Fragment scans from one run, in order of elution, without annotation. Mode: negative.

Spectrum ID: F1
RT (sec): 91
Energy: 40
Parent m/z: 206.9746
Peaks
61.9884/10000
201.0720/566
202.0788/2136
203.0869/1882
206.9747/949

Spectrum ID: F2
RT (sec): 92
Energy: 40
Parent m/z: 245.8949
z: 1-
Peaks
61.9883/10000
153.9086/267
199.9015/2112
202.0788/370
203.0868/322
245.8945/1693

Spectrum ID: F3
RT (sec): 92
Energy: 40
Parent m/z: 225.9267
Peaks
61.9884/10000
201.0723/217
202.0788/853
203.0869/809
225.9267/3018

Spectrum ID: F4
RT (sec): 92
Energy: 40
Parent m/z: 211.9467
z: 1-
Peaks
61.9884/10000
63.9926/434
202.0788/503
203.0870/424
211.9470/3484

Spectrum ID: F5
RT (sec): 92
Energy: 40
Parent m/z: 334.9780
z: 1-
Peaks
61.9884/10000
115.9290/3247
201.0712/1877
202.0788/7139
203.0870/7285
207.9146/5342
223.9002/298
334.9796/1470

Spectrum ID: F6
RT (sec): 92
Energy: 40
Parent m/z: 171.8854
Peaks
58.9038/278
61.9884/7056
62.9141/222
71.9899/210
125.8925/10000
171.8851/1498

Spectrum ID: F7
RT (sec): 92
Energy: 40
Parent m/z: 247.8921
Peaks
61.9884/10000
63.9928/400
155.9068/251
201.0717/711
201.8996/1924
202.0788/2512
203.0871/2368
247.8930/1558

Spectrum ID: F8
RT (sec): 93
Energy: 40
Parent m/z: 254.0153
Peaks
61.9885/1188
154.0618/373
167.0717/574
180.0668/1375
201.0261/488
201.0715/2947
202.0788/10000
203.0869/8921

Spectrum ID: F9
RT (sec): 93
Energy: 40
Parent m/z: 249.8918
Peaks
61.9884/3269
201.0711/2742
202.0788/10000
203.0529/532
203.0873/9209
203.9001/856
249.8929/392

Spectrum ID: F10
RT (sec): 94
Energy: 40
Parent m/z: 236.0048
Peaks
59.0139/10000
60.0173/217
61.9885/269
132.9713/286
176.9608/229
191.9838/632
201.0724/1092
202.0788/3904
203.0869/3679

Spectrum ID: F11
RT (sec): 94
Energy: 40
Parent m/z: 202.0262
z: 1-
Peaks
59.0139/10000
60.0172/1077
61.9884/479
158.0373/500
160.0162/310
202.0279/1676

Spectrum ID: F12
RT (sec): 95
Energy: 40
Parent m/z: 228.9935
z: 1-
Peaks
99.0089/807
112.9881/380
118.1584/249
201.0719/2510
202.0788/10000
203.0268/262
203.0868/8120

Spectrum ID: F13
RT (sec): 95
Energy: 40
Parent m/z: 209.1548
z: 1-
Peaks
61.9885/735
142.9990/790
201.0724/3027
202.0788/10000
203.0519/357
203.0870/9985
209.1545/3701

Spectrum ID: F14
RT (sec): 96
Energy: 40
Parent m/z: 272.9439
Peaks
59.0139/335
62.0843/263
80.9169/574
99.0091/529
116.9289/665
201.0239/275
201.0715/3152
202.0788/9028
203.0870/10000

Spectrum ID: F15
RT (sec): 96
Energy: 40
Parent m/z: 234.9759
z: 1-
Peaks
59.0139/9360
60.0173/437
89.9783/246
116.9290/567
133.9682/529
152.9714/442
177.9592/530
194.9819/7568
195.0036/505
201.0259/269
201.0719/2776
202.0788/10000
203.0535/346
203.0871/9092

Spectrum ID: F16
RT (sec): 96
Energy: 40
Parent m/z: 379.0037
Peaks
59.0139/598
176.1397/215
177.0746/225
194.9812/421
201.0264/696
201.0716/2900
202.0284/283
202.0788/10000
203.0248/240
203.0869/8931
234.9635/303
245.1367/221
252.9719/429
276.9738/417
294.9819/1187
300.1131/202
336.9919/1539

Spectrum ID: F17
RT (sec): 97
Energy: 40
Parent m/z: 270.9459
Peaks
78.9190/649
79.1110/217
114.1100/218
201.0259/352
201.0717/2222
202.0272/231
202.0788/10000
202.1029/431
203.0872/8843
252.9145/348

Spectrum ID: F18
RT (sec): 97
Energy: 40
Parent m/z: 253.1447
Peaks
62.0712/237
78.0320/202
182.0698/213
201.0263/565
201.0717/3303
202.0295/285
202.0788/10000
203.0869/8984
209.1555/1403
235.0882/241

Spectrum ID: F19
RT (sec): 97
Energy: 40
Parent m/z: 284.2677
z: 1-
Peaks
59.0140/318
108.0492/201
137.8928/212
159.0830/239
180.7898/248
201.0254/257
201.0717/2742
202.0282/303
202.0531/330
202.0788/10000
202.1029/480
203.0870/9004
284.2679/2793

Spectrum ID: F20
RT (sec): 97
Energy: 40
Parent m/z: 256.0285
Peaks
79.9574/1414
123.9758/210
146.0620/427
176.0715/1476
195.9278/518
201.0254/439
201.0713/3354
202.0788/9688
202.1029/468
202.1583/244
203.0869/10000
213.9398/230
256.0298/2280

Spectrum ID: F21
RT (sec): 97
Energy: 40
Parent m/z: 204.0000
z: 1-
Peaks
59.0138/1251
60.0174/440
61.9884/6206
201.0712/3306
202.0788/10000

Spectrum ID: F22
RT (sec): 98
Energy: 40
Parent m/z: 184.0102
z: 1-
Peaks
82.2444/4419
115.3384/4563
184.0104/10000

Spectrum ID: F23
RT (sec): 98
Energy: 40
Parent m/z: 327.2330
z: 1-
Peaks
59.0141/356
143.8427/206
201.0721/2864
202.0788/10000
203.0868/9102
283.2449/284

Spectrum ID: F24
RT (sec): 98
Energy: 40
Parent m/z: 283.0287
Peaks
59.0139/2156
201.0254/2154
201.0716/3603
202.0558/498
202.0788/9829
203.0869/10000
230.7825/241

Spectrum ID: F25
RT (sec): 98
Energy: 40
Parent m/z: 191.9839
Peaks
59.0140/10000
100.9023/2620
174.3068/2710
183.6245/2380
186.9280/2551

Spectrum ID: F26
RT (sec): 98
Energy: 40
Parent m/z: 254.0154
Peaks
61.9886/411
120.9839/346
167.0711/503
180.0669/1414
197.0664/356
201.0251/500
201.0716/3745
202.0788/10000
203.0868/9121
210.1579/408

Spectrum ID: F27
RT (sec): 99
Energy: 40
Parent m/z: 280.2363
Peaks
201.0714/3376
202.0584/240
202.0788/10000
203.0870/8384
237.9779/515
280.2363/3342

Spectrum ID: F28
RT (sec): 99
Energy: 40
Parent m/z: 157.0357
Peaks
59.0139/10000
112.9226/1472
157.0396/1913

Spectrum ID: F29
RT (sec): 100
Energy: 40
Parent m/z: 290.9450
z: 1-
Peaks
100.9339/1582
116.9287/9556
183.8936/295
201.0268/762
201.0714/3806
202.0788/10000
203.0868/9868
231.8815/605
290.9457/464

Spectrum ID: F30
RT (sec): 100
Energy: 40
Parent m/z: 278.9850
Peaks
78.1017/365
149.0920/384
166.8656/296
201.0239/411
201.0714/2658
202.0788/9803
203.0869/10000
226.0479/309
236.9742/1373
278.9843/2230

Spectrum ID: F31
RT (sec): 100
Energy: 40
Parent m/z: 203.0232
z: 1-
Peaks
59.0139/10000
61.0183/269
159.0337/452
201.0721/952
203.0234/1331

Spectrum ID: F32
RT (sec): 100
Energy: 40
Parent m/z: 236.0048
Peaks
59.0139/10000
60.0172/280
132.9713/242
176.9611/298
191.9846/667
201.0714/945
202.0788/3396
203.0870/2996

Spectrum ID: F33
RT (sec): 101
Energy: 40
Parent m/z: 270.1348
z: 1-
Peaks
59.0141/374
87.1140/285
100.8511/264
128.0738/380
138.0695/463
139.0772/355
183.0699/278
201.0272/455
201.0721/3184
202.0788/10000
203.0873/9282
270.1356/616

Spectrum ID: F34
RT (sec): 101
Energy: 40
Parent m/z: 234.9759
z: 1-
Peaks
59.0139/10000
60.0172/756
80.9654/583
116.9290/839
124.8521/238
133.9681/619
150.9930/437
152.9721/580
177.9578/541
194.9818/7490
195.0035/519
201.0718/2737
202.0788/9033
203.0868/7896
205.2470/245
226.8227/278

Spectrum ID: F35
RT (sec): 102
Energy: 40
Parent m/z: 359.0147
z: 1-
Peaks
59.0139/4326
174.9930/1252
201.0248/1497
201.0715/3228
202.0788/10000
203.0869/9429
217.0033/4277
235.8281/272

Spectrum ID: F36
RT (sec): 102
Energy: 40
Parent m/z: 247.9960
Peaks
61.9883/1348
79.9578/295
80.9652/1689
136.0074/10000
163.0182/5762
201.0714/1141
202.0788/3789
203.0869/3286
220.9846/341

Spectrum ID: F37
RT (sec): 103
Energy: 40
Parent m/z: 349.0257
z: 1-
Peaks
80.9652/1609
136.0075/10000
163.0184/7769
201.0715/818
202.0788/2457
203.0870/2461

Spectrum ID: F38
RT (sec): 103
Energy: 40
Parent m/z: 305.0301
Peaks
80.9653/1104
136.0075/6558
163.0184/3691
201.0239/494
201.0715/3425
202.0788/10000
203.0869/8896

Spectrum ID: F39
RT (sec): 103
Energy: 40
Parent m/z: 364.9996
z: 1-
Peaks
79.9575/439
80.9651/1675
88.0646/251
136.0075/10000
163.0183/8179
182.9077/276
201.0277/589
201.0718/2517
202.0788/8667
202.1029/448
203.0241/256
203.0870/8462
271.0037/246

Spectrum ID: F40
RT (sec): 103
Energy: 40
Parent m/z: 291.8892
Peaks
117.9289/506
126.1213/347
136.0075/2333
136.9083/333
154.8749/6528
163.0186/445
173.8601/317
193.0669/294
201.0277/615
201.0717/2756
202.0788/10000
203.0875/9180
255.9135/1323
285.1032/282

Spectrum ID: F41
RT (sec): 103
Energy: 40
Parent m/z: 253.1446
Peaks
105.1272/285
201.0256/326
201.0713/2817
202.0788/10000
202.1030/600
203.0872/8843
209.1550/1129

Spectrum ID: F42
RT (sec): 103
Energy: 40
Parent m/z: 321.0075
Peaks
59.9109/275
80.9652/569
136.0072/3518
141.9162/320
163.0188/2334
201.0265/417
201.0712/3062
202.0788/10000
203.0867/9614

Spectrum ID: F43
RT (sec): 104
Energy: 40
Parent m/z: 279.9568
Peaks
80.9655/471
136.0073/2791
149.1563/257
151.0265/456
175.9231/276
201.0246/483
201.0712/3088
202.0788/10000
203.0868/8931
274.2500/310

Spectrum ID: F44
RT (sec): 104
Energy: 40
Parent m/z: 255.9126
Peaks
80.9656/555
136.0071/698
195.9276/457
201.0717/3361
202.0788/10000
202.1583/274
203.0299/242
203.0871/8982
255.9142/587

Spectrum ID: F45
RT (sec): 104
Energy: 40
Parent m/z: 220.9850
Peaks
59.0140/809
61.9885/1451
79.9576/424
80.9653/1058
104.8871/267
136.0075/3440
163.0186/585
178.9846/626
201.0713/3989
202.0788/10000
203.0872/8486

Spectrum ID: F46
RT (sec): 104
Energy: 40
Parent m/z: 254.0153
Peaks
61.0025/343
167.0729/388
180.0672/988
197.0709/359
201.0720/3337
202.0788/10000
203.0869/9209

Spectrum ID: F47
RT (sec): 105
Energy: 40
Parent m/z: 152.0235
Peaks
108.0204/3721
109.0244/10000
126.0313/224
127.0350/766

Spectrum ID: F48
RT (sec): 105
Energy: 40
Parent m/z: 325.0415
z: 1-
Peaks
108.0203/1129
151.0262/10000
201.0716/554
202.0788/1663
203.0871/1675

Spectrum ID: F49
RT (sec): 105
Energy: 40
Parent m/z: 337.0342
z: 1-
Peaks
54.9892/242
59.0141/319
89.0250/276
136.0076/2057
151.0264/3447
163.0185/1687
201.0721/3347
202.0788/10000
203.0510/397
203.0870/9526
217.7746/235
233.0165/513
238.2775/268
251.0271/307
298.9998/255

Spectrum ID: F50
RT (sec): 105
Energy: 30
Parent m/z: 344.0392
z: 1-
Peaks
59.0141/413
188.8138/296
201.0261/1132
201.0717/3582
202.0272/924
202.0788/10000
203.0870/9160
225.1657/267
225.2053/246
242.0168/266
258.8333/282

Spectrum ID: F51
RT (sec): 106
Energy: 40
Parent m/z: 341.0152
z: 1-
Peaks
108.0204/1342
151.0262/10000
201.0713/1898
202.0788/5889
203.0871/5835

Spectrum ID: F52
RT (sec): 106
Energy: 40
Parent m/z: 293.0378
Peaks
96.9602/1166
108.0208/756
120.0835/276
151.0262/7612
201.0710/3262
202.0788/9790
203.0869/10000
220.1468/556
221.1544/1499
233.0169/488
236.1055/906

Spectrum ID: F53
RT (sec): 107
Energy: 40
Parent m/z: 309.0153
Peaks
96.9602/464
96.9855/279
108.0205/596
112.8977/234
151.0262/7095
179.1073/262
201.0714/3418
202.0788/10000
203.0870/9355

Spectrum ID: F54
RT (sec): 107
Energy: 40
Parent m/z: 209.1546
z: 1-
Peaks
61.9883/472
151.0265/1107
201.0251/274
201.0717/3091
202.0788/10000
203.0870/9531
209.1549/2700

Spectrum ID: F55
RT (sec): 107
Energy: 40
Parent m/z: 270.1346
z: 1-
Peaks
138.0695/327
201.0721/3191
202.0788/10000
202.1028/484
203.0516/306
203.0868/10000
207.1042/338
242.0925/241
270.1344/734

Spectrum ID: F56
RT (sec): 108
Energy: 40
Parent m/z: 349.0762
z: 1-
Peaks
92.0254/280
135.0313/10000
173.0320/289
175.0114/420
201.0266/248
201.0719/1787
202.0788/5664
203.0870/5732
217.0225/835
267.0736/7852

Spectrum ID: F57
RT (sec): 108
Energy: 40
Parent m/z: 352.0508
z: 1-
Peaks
61.9884/3240
135.0313/10000
201.0260/244
201.0712/1870
202.0788/5571
202.1028/253
203.0870/5249
267.0737/6973
352.0518/840

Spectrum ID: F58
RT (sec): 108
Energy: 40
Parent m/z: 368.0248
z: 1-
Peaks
61.9884/1608
129.0959/227
135.0315/10000
151.0269/296
201.0283/304
201.0716/2230
202.0788/7432
203.0870/7139
267.0377/429
267.0738/7085
267.1087/480

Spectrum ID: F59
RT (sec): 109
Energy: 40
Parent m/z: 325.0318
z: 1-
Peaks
135.0314/7676
201.0714/2534
202.0788/10000
203.0871/8994
267.0739/5215
325.0303/362

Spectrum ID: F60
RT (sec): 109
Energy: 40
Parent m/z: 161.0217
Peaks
66.0100/3032
78.0835/806
116.9284/6836
118.0159/3733
118.9275/938
142.9256/1508
145.0276/2971
161.0223/10000

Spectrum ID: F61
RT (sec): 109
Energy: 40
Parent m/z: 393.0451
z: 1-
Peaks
63.9996/349
71.0151/321
115.8877/334
118.9085/307
122.1583/353
128.9798/382
135.0313/8301
162.1568/324
178.1721/305
201.0220/379
201.0713/2754
202.0788/10000
203.0869/9712
223.1659/310
267.0735/6611

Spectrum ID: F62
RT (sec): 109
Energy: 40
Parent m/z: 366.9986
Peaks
86.8998/309
100.9337/1555
116.9194/284
116.9289/1289
135.0317/2651
195.7775/276
201.0257/363
201.0719/3000
202.0788/10000
203.0872/9336
218.9609/2015
234.9570/649
250.1877/364
367.0002/1720

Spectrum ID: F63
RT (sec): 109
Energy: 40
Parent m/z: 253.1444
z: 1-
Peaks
180.0950/319
201.0293/316
201.0721/3428
202.0788/10000
203.0872/9453
209.1543/1594
228.7345/361

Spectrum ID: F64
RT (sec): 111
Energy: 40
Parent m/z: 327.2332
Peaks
59.0137/329
135.0314/2355
201.0248/269
201.0718/2937
202.0788/10000
203.0866/9175
267.0734/1738
276.2454/262
283.2441/577
327.2288/388

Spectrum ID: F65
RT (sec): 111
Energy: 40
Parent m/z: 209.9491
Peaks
61.9883/3848
84.9904/626
201.0718/3467
202.0788/10000
203.0871/9414
209.9487/1539

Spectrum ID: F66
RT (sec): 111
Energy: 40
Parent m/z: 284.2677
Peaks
176.0131/293
201.0712/3286
202.0788/10000
203.0873/9380
284.2680/2952

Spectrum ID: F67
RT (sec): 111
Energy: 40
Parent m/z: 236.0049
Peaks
59.0138/10000
132.9710/383
176.9601/207
191.9843/508
201.0710/1429
202.0788/4548
203.0868/3977

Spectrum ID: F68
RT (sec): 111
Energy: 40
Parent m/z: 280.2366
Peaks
201.0276/311
201.0715/3108
202.0788/10000
203.0868/9741
280.2365/2783

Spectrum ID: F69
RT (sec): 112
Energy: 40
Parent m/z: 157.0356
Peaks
50.0162/739
59.0139/10000
112.9230/1669
114.9345/1625
157.0395/2881

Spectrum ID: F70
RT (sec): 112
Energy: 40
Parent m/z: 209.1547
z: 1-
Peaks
61.9884/785
147.1653/292
201.0717/2949
202.0788/9863
203.0524/359
203.0872/10000
209.1547/3018

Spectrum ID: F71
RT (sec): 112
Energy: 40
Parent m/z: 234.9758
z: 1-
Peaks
59.0138/10000
83.8767/266
116.9287/1273
133.9686/308
176.9712/337
177.9590/516
194.9818/5801
201.0259/475
201.0711/3892
202.0788/9648
203.0864/8179

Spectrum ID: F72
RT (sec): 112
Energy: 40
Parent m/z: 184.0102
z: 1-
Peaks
75.1276/5488
141.7717/6162
167.1587/6211
181.5783/6099
184.0092/10000

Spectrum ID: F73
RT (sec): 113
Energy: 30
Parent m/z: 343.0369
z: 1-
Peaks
59.0139/683
98.0962/293
150.8157/280
193.8939/278
201.0265/1187
201.0718/3320
202.0302/648
202.0788/10000
203.0869/9492
340.4046/295

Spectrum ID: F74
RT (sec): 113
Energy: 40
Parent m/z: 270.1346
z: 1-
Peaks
183.0663/352
201.0715/3894
202.0788/10000
203.0869/9795
223.1329/431
270.1363/727

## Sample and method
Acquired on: Thermo Orbitrap Exploris 120
Run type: pooled QC
This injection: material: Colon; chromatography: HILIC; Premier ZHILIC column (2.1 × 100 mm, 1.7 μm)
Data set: In Vivo Metabolic Flux Analysis of Glycolysis and the Pentose Phosphate Pathway Using U-¹³C-Glucose Stable Isotope Tracing
